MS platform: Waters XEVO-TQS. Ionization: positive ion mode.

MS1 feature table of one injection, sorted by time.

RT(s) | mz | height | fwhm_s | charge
387 | 198.620 | 2.0e6 | 32 | -
387 | 171.610 | 2.0e6 | 25 | -
387 | 215.069 | 2.0e6 | 28 | -
387 | 278.946 | 2.0e6 | 28 | -
387 | 143.896 | 1.8e6 | 35 | -
387 | 213.533 | 1.7e6 | 35 | -
387 | 167.001 | 1.7e6 | 22 | -
387 | 179.738 | 1.7e6 | 47 | -
387 | 143.703 | 1.6e6 | 28 | -
387 | 141.975 | 1.6e6 | 22 | -
387 | 171.418 | 1.5e6 | 32 | -
387 | 315.685 | 1.5e6 | 28 | -
387 | 257.953 | 1.4e6 | 16 | -
387 | 414.445 | 1.4e6 | 25 | -
387 | 181.659 | 1.4e6 | 35 | -
387 | 140.439 | 1.3e6 | 35 | -
387 | 267.489 | 1.2e6 | 28 | -
387 | 99.092 | 1.2e6 | 28 | -
387 | 296.996 | 1.2e6 | 22 | -
387 | 278.882 | 1.1e6 | 41 | -
387 | 212.957 | 9.8e5 | 25 | -
387 | 415.213 | 7.6e5 | 25 | -
390 | 97.748 | 5.8e6 | 25 | -
390 | 97.812 | 5.8e6 | 28 | -
390 | 158.233 | 5.5e6 | 32 | -
390 | 138.967 | 5.4e6 | 28 | -
390 | 97.684 | 5.4e6 | 25 | -
390 | 298.084 | 5.4e6 | 22 | -
390 | 98.004 | 5.3e6 | 32 | -
390 | 297.508 | 5.1e6 | 25 | -
390 | 200.028 | 4.9e6 | 28 | -
390 | 256.673 | 4.6e6 | 28 | -
390 | 138.903 | 4.5e6 | 25 | -
390 | 199.772 | 4.5e6 | 35 | -
390 | 139.095 | 4.1e6 | 32 | -
390 | 256.801 | 4.1e6 | 25 | -
390 | 138.775 | 4.0e6 | 32 | -
390 | 298.148 | 4.0e6 | 28 | -
390 | 199.900 | 3.8e6 | 38 | -
390 | 198.940 | 3.7e6 | 22 | -
390 | 141.079 | 3.7e6 | 25 | -
390 | 257.057 | 3.4e6 | 22 | -
390 | 256.417 | 3.3e6 | 25 | -
390 | 199.068 | 3.2e6 | 38 | -
390 | 139.223 | 3.0e6 | 32 | -
390 | 257.121 | 3.0e6 | 28 | -
390 | 213.981 | 2.8e6 | 35 | -
390 | 372.906 | 2.8e6 | 16 | -
390 | 171.802 | 2.6e6 | 19 | -
390 | 213.725 | 2.5e6 | 28 | -
390 | 178.650 | 2.5e6 | 28 | -
390 | 97.492 | 2.5e6 | 22 | -
390 | 414.701 | 2.4e6 | 16 | -
390 | 200.284 | 2.3e6 | 28 | -
390 | 198.492 | 2.3e6 | 35 | -
390 | 372.970 | 2.3e6 | 16 | -
390 | 372.778 | 2.3e6 | 16 | -
390 | 214.045 | 2.2e6 | 32 | -
390 | 171.738 | 2.2e6 | 28 | -
390 | 214.109 | 2.2e6 | 25 | -
390 | 171.674 | 2.1e6 | 22 | -
390 | 214.813 | 2.1e6 | 25 | -
390 | 372.714 | 1.9e6 | 16 | -
390 | 141.207 | 1.8e6 | 28 | -
390 | 298.276 | 1.7e6 | 32 | -
390 | 144.088 | 1.6e6 | 32 | -
390 | 182.043 | 1.6e6 | 44 | -
390 | 158.937 | 1.6e6 | 32 | -
390 | 414.829 | 1.6e6 | 35 | -
390 | 330.534 | 1.5e6 | 25 | -
390 | 149.656 | 1.5e6 | 41 | -
390 | 415.085 | 1.5e6 | 25 | -
390 | 414.509 | 1.4e6 | 28 | -
390 | 140.503 | 1.4e6 | 35 | -
390 | 98.964 | 1.4e6 | 22 | -
390 | 315.749 | 1.4e6 | 19 | -
390 | 372.394 | 1.4e6 | 25 | -
390 | 316.005 | 1.4e6 | 38 | -
390 | 141.719 | 1.3e6 | 89 | -
390 | 158.617 | 1.3e6 | 25 | -
390 | 414.573 | 1.2e6 | 35 | -
390 | 172.186 | 1.2e6 | 38 | -
390 | 414.317 | 1.1e6 | 16 | -
390 | 315.877 | 1.1e6 | 28 | -
390 | 138.455 | 1.1e6 | 32 | -
390 | 374.890 | 1.1e6 | 13 | -
390 | 415.021 | 1.1e6 | 28 | -
393 | 139.031 | 5.2e6 | 25 | -
393 | 297.572 | 5.0e6 | 28 | -
393 | 255.648 | 4.9e6 | 22 | -
393 | 256.865 | 4.8e6 | 25 | -
393 | 180.442 | 4.7e6 | 28 | -
393 | 161.945 | 4.7e6 | 28 | -
393 | 297.444 | 4.6e6 | 22 | -
393 | 199.964 | 4.5e6 | 32 | -
393 | 255.968 | 4.3e6 | 25 | -
393 | 199.644 | 3.8e6 | 32 | -
393 | 157.465 | 3.8e6 | 28 | -
393 | 198.876 | 3.7e6 | 22 | -
393 | 198.812 | 3.5e6 | 35 | -
393 | 138.647 | 3.5e6 | 35 | -
393 | 256.096 | 3.3e6 | 28 | -
393 | 256.032 | 3.2e6 | 32 | -
393 | 140.375 | 3.2e6 | 32 | -
393 | 140.823 | 3.1e6 | 35 | -
393 | 297.380 | 3.0e6 | 28 | -
393 | 198.748 | 2.9e6 | 35 | -
393 | 255.456 | 2.9e6 | 25 | -
393 | 140.887 | 2.8e6 | 25 | -
393 | 214.877 | 2.8e6 | 16 | -
393 | 198.684 | 2.7e6 | 32 | -
393 | 213.597 | 2.4e6 | 32 | -
393 | 213.661 | 2.4e6 | 35 | -
393 | 256.161 | 2.3e6 | 35 | -
393 | 213.789 | 2.3e6 | 28 | -
393 | 198.556 | 2.3e6 | 28 | -
393 | 256.353 | 2.2e6 | 19 | -
393 | 171.994 | 2.1e6 | 25 | -
393 | 139.351 | 2.1e6 | 19 | -
393 | 158.873 | 1.9e6 | 35 | -
393 | 139.287 | 1.9e6 | 28 | -
393 | 214.941 | 1.9e6 | 25 | -
393 | 215.005 | 1.9e6 | 32 | -
393 | 214.557 | 1.8e6 | 13 | -
393 | 182.107 | 1.8e6 | 35 | -
393 | 414.893 | 1.8e6 | 22 | -
393 | 98.772 | 1.7e6 | 22 | -
393 | 255.392 | 1.7e6 | 38 | -
393 | 199.260 | 1.7e6 | 41 | -
393 | 414.637 | 1.7e6 | 19 | -
393 | 144.024 | 1.6e6 | 32 | -
393 | 256.289 | 1.6e6 | 22 | -
393 | 182.171 | 1.6e6 | 32 | -
393 | 181.979 | 1.6e6 | 44 | -
393 | 315.941 | 1.5e6 | 38 | -
393 | 297.316 | 1.5e6 | 25 | -
393 | 144.152 | 1.4e6 | 32 | -
393 | 414.381 | 1.4e6 | 25 | -
393 | 171.482 | 1.2e6 | 25 | -
393 | 330.854 | 1.2e6 | 19 | -
393 | 159.193 | 1.1e6 | 41 | -
393 | 301.796 | 9.6e5 | 19 | -
397 | 157.529 | 5.9e6 | 28 | -
397 | 297.700 | 5.6e6 | 25 | -
397 | 199.004 | 4.3e6 | 35 | -
397 | 200.092 | 4.2e6 | 28 | -
397 | 199.708 | 3.5e6 | 35 | -
397 | 199.132 | 3.4e6 | 25 | -
397 | 298.212 | 3.4e6 | 22 | -
397 | 140.631 | 3.0e6 | 35 | -
397 | 256.481 | 2.9e6 | 25 | -
397 | 97.556 | 2.8e6 | 32 | -
397 | 199.452 | 2.3e6 | 19 | -
397 | 140.951 | 2.3e6 | 41 | -
397 | 330.662 | 2.2e6 | 25 | -
397 | 214.685 | 2.1e6 | 25 | -
397 | 372.586 | 1.9e6 | 28 | -
397 | 214.493 | 1.9e6 | 22 | -
397 | 214.173 | 1.8e6 | 22 | -
397 | 172.762 | 1.7e6 | 19 | -
397 | 316.069 | 1.7e6 | 28 | -
397 | 213.469 | 1.6e6 | 32 | -
397 | 414.765 | 1.6e6 | 22 | -
397 | 256.224 | 1.6e6 | 32 | -
397 | 171.930 | 1.4e6 | 22 | -
397 | 296.740 | 1.4e6 | 38 | -
397 | 421.614 | 1.4e6 | 41 | -
397 | 227.934 | 1.4e6 | 32 | -
397 | 158.745 | 1.4e6 | 32 | -
397 | 180.122 | 1.3e6 | 76 | -
397 | 214.749 | 1.3e6 | 35 | -
397 | 181.403 | 1.3e6 | 38 | -
397 | 98.900 | 1.2e6 | 19 | -
397 | 162.265 | 1.1e6 | 38 | -
397 | 315.813 | 9.8e5 | 41 | -
400 | 256.545 | 3.8e6 | 28 | -
400 | 213.853 | 3.6e6 | 32 | -
400 | 141.143 | 3.1e6 | 25 | -
400 | 143.768 | 2.3e6 | 32 | -
400 | 143.960 | 2.2e6 | 22 | -
400 | 181.851 | 1.6e6 | 32 | -
400 | 159.001 | 1.6e6 | 35 | -
400 | 99.028 | 1.5e6 | 32 | -
400 | 296.676 | 1.3e6 | 19 | -
400 | 158.361 | 1.2e6 | 38 | -
400 | 269.922 | 1.1e6 | 25 | -
400 | 181.915 | 1.1e6 | 47 | -
403 | 138.839 | 4.3e6 | 32 | -
403 | 257.185 | 2.6e6 | 28 | -
403 | 279.138 | 1.6e6 | 32 | -
403 | 315.557 | 1.5e6 | 28 | -
403 | 257.697 | 9.3e5 | 25 | -
403 | 414.253 | 8.4e5 | 25 | -
406 | 180.378 | 1.7e6 | 32 | -
406 | 279.010 | 1.3e6 | 32 | -
406 | 279.074 | 8.6e5 | 44 | -
406 | 159.065 | 7.3e5 | 28 | -
409 | 181.787 | 1.6e6 | 51 | -
409 | 149.912 | 1.1e6 | 25 | -
409 | 145.176 | 7.8e5 | 25 | -
412 | 279.202 | 9.2e5 | 32 | -
416 | 421.998 | 1.6e6 | 38 | -
416 | 149.976 | 1.4e6 | 35 | -
416 | 146.904 | 1.0e6 | 16 | -
416 | 150.104 | 9.0e5 | 32 | -
416 | 421.550 | 6.8e5 | 16 | -
419 | 395.116 | 1.2e6 | 16 | -
419 | 270.114 | 8.9e5 | 25 | -
419 | 150.168 | 8.7e5 | 25 | -
422 | 507.637 | 1.1e6 | 13 | -
422 | 279.266 | 1.1e6 | 32 | -
422 | 492.979 | 8.2e5 | 41 | -
422 | 228.062 | 8.1e5 | 22 | -
422 | 124.054 | 7.1e5 | 22 | -
422 | 150.232 | 6.0e5 | 28 | -
425 | 218.846 | 8.8e5 | 22 | -
425 | 231.134 | 6.6e5 | 32 | -
425 | 157.401 | 5.2e5 | 25 | -
428 | 278.818 | 9.4e5 | 38 | -
428 | 119.958 | 4.9e5 | 54 | -
431 | 150.040 | 1.1e6 | 41 | -
431 | 492.915 | 9.2e5 | 38 | -
431 | 507.445 | 9.0e5 | 104 | -
431 | 395.436 | 7.3e5 | 28 | -
435 | 394.668 | 1.5e6 | 51 | -
435 | 492.787 | 5.6e5 | 25 | -
438 | 147.096 | 9.5e5 | 16 | -
438 | 507.381 | 7.1e5 | 66 | -
438 | 465.841 | 5.0e5 | 41 | -
441 | 178.842 | 8.5e5 | 41 | -
444 | 358.889 | 8.6e5 | 22 | -
444 | 180.186 | 6.1e5 | 22 | -
447 | 314.085 | 9.7e5 | 35 | -
447 | 508.021 | 9.1e5 | 47 | -
447 | 431.663 | 9.1e5 | 22 | -
447 | 507.573 | 8.5e5 | 54 | -
447 | 250.720 | 5.2e5 | 35 | -
447 | 148.952 | 5.0e5 | 22 | -
447 | 466.289 | 4.7e5 | 16 | -
447 | 148.568 | 4.3e5 | 22 | -
450 | 422.318 | 1.6e6 | 41 | -
450 | 395.244 | 1.3e6 | 32 | -
454 | 465.713 | 5.5e5 | 54 | -
454 | 119.766 | 4.6e5 | 32 | -
457 | 507.893 | 1.6e6 | 28 | -
457 | 492.851 | 9.8e5 | 28 | -
457 | 256.737 | 8.7e5 | 19 | -
457 | 164.953 | 6.8e5 | 41 | -
457 | 564.345 | 6.3e5 | 22 | -
457 | 316.069 | 5.1e5 | 22 | -
457 | 421.550 | 4.4e5 | 32 | -
460 | 507.637 | 1.5e6 | 28 | -
460 | 507.829 | 1.0e6 | 38 | -
460 | 507.253 | 8.5e5 | 51 | -
460 | 564.089 | 5.9e5 | 25 | -
460 | 267.809 | 5.6e5 | 19 | -
460 | 465.649 | 5.0e5 | 19 | -
460 | 493.363 | 4.6e5 | 32 | -
463 | 429.870 | 8.1e5 | 51 | -
463 | 179.034 | 5.5e5 | 28 | -
463 | 144.728 | 5.3e5 | 16 | -
466 | 507.509 | 9.7e5 | 63 | -
466 | 118.998 | 5.7e5 | 22 | -
466 | 500.852 | 4.6e5 | 22 | -
469 | 161.881 | 9.1e5 | 25 | -
469 | 179.930 | 9.0e5 | 44 | -
469 | 504.884 | 8.4e5 | 25 | -
469 | 465.521 | 5.2e5 | 32 | -
469 | 119.062 | 5.2e5 | 25 | -
469 | 429.614 | 3.6e5 | 32 | -
473 | 148.632 | 8.5e5 | 41 | -
473 | 500.980 | 8.4e5 | 38 | -
473 | 358.761 | 7.6e5 | 51 | -
473 | 358.569 | 6.2e5 | 38 | -
473 | 191.003 | 5.3e5 | 92 | -
473 | 161.497 | 3.2e5 | 28 | -
476 | 507.957 | 1.5e6 | 19 | -
476 | 422.062 | 1.1e6 | 32 | -
476 | 466.097 | 5.0e5 | 51 | -
476 | 158.873 | 3.7e5 | 28 | -
479 | 508.149 | 1.0e6 | 28 | -
479 | 228.254 | 5.8e5 | 32 | -
482 | 422.958 | 8.3e5 | 22 | -
482 | 199.516 | 4.4e5 | 28 | -
485 | 493.171 | 8.4e5 | 66 | -
485 | 385.835 | 6.4e5 | 22 | -
485 | 466.225 | 5.7e5 | 60 | -
485 | 395.372 | 5.4e5 | 19 | -
485 | 166.745 | 4.0e5 | 41 | -
488 | 507.701 | 1.1e6 | 51 | -
488 | 120.086 | 1.1e6 | 63 | -
488 | 119.830 | 8.3e5 | 51 | -
488 | 358.889 | 7.3e5 | 35 | -
488 | 269.026 | 7.1e5 | 32 | -
488 | 347.816 | 3.9e5 | 25 | -
492 | 492.659 | 1.3e6 | 85 | -
492 | 359.209 | 7.8e5 | 47 | -
492 | 120.022 | 6.2e5 | 19 | -
492 | 493.235 | 4.4e5 | 28 | -
492 | 294.628 | 3.7e5 | 19 | -
495 | 492.595 | 9.3e5 | 28 | -
495 | 429.998 | 9.2e5 | 32 | -
495 | 465.649 | 7.5e5 | 28 | -
495 | 422.574 | 6.3e5 | 32 | -
495 | 429.550 | 5.6e5 | 57 | -
495 | 268.962 | 3.5e5 | 41 | -
498 | 161.945 | 8.0e5 | 16 | -
498 | 274.850 | 8.0e5 | 22 | -
498 | 396.140 | 6.1e5 | 19 | -
498 | 149.208 | 5.6e5 | 35 | -
498 | 408.109 | 3.6e5 | 19 | -
501 | 231.007 | 1.5e6 | 28 | -
501 | 157.849 | 1.5e6 | 19 | -
501 | 358.697 | 9.4e5 | 13 | -
501 | 466.033 | 8.0e5 | 47 | -
501 | 228.190 | 7.8e5 | 41 | -
501 | 430.062 | 7.2e5 | 146 | -
501 | 449.008 | 6.2e5 | 41 | -
504 | 166.873 | 8.7e5 | 25 | -
504 | 421.486 | 6.2e5 | 28 | -
504 | 514.805 | 3.7e5 | 19 | -
507 | 507.829 | 1.1e6 | 16 | -
507 | 430.126 | 6.0e5 | 82 | -
507 | 167.257 | 5.2e5 | 38 | -
507 | 501.172 | 4.0e5 | 22 | -
511 | 359.017 | 1.0e6 | 47 | -
511 | 119.894 | 9.8e5 | 16 | -
511 | 514.677 | 8.4e5 | 51 | -
514 | 430.318 | 7.8e5 | 32 | -
514 | 507.957 | 7.2e5 | 28 | -
514 | 507.317 | 6.4e5 | 32 | -
514 | 564.153 | 6.3e5 | 32 | -
517 | 394.860 | 2.0e6 | 13 | -
517 | 359.145 | 7.3e5 | 63 | -
517 | 149.144 | 7.1e5 | 60 | -
517 | 119.766 | 6.7e5 | 51 | -
517 | 494.132 | 6.7e5 | 51 | -
517 | 443.183 | 6.6e5 | 32 | -
517 | 119.958 | 5.6e5 | 28 | -
517 | 181.211 | 5.5e5 | 28 | -
517 | 507.253 | 5.5e5 | 25 | -
517 | 422.382 | 5.4e5 | 28 | -
517 | 465.521 | 4.6e5 | 41 | -
520 | 148.824 | 1.3e6 | 25 | -
520 | 359.785 | 1.1e6 | 13 | -
520 | 120.022 | 7.3e5 | 32 | -
520 | 278.690 | 6.3e5 | 22 | -
520 | 466.801 | 5.7e5 | 32 | -
523 | 385.835 | 8.8e5 | 22 | -
523 | 438.831 | 8.2e5 | 25 | -
523 | 500.788 | 7.6e5 | 101 | -
523 | 466.161 | 4.7e5 | 57 | -
526 | 231.007 | 3.2e6 | 13 | -
526 | 429.678 | 9.6e5 | 51 | -
526 | 166.617 | 7.4e5 | 38 | -
526 | 199.644 | 6.6e5 | 47 | -
526 | 491.059 | 6.4e5 | 28 | -
526 | 489.843 | 4.8e5 | 41 | -
526 | 395.948 | 4.4e5 | 35 | -
526 | 433.967 | 4.3e5 | 38 | -
529 | 286.755 | 1.0e6 | 19 | -
529 | 167.193 | 7.9e5 | 35 | -
529 | 119.638 | 5.0e5 | 28 | -
529 | 429.486 | 4.8e5 | 28 | -
533 | 230.558 | 1.3e6 | 79 | -
533 | 358.825 | 1.2e6 | 63 | -
533 | 279.074 | 1.1e6 | 25 | -
533 | 527.798 | 9.8e5 | 32 | -
533 | 395.372 | 8.2e5 | 44 | -
533 | 422.894 | 7.7e5 | 22 | -
533 | 492.851 | 7.5e5 | 44 | -
533 | 421.486 | 6.5e5 | 16 | -
533 | 385.771 | 6.3e5 | 76 | -
533 | 422.638 | 5.9e5 | 54 | -
533 | 492.531 | 5.5e5 | 82 | -
533 | 395.500 | 5.3e5 | 32 | -
533 | 596.988 | 4.6e5 | 25 | -
536 | 230.878 | 2.1e6 | 22 | -
536 | 230.942 | 1.6e6 | 38 | -
536 | 231.199 | 1.4e6 | 51 | -
536 | 394.540 | 9.8e5 | 57 | -
536 | 358.633 | 9.3e5 | 76 | -
536 | 148.568 | 9.3e5 | 28 | -
536 | 278.946 | 7.3e5 | 38 | -
536 | 506.164 | 4.9e5 | 19 | -
536 | 396.012 | 4.3e5 | 28 | -
536 | 527.926 | 4.2e5 | 22 | -
539 | 564.473 | 8.9e5 | 25 | -
539 | 422.766 | 7.5e5 | 35 | -
539 | 149.272 | 5.8e5 | 57 | -
539 | 436.655 | 5.2e5 | 28 | -
539 | 358.569 | 4.9e5 | 51 | -
539 | 149.912 | 4.0e5 | 44 | -
542 | 230.686 | 2.1e6 | 16 | -
542 | 148.696 | 1.8e6 | 19 | -
542 | 358.953 | 1.1e6 | 22 | -
542 | 190.811 | 7.7e5 | 57 | -
542 | 118.870 | 6.7e5 | 47 | -
542 | 359.209 | 6.7e5 | 79 | -
542 | 395.692 | 6.6e5 | 25 | -
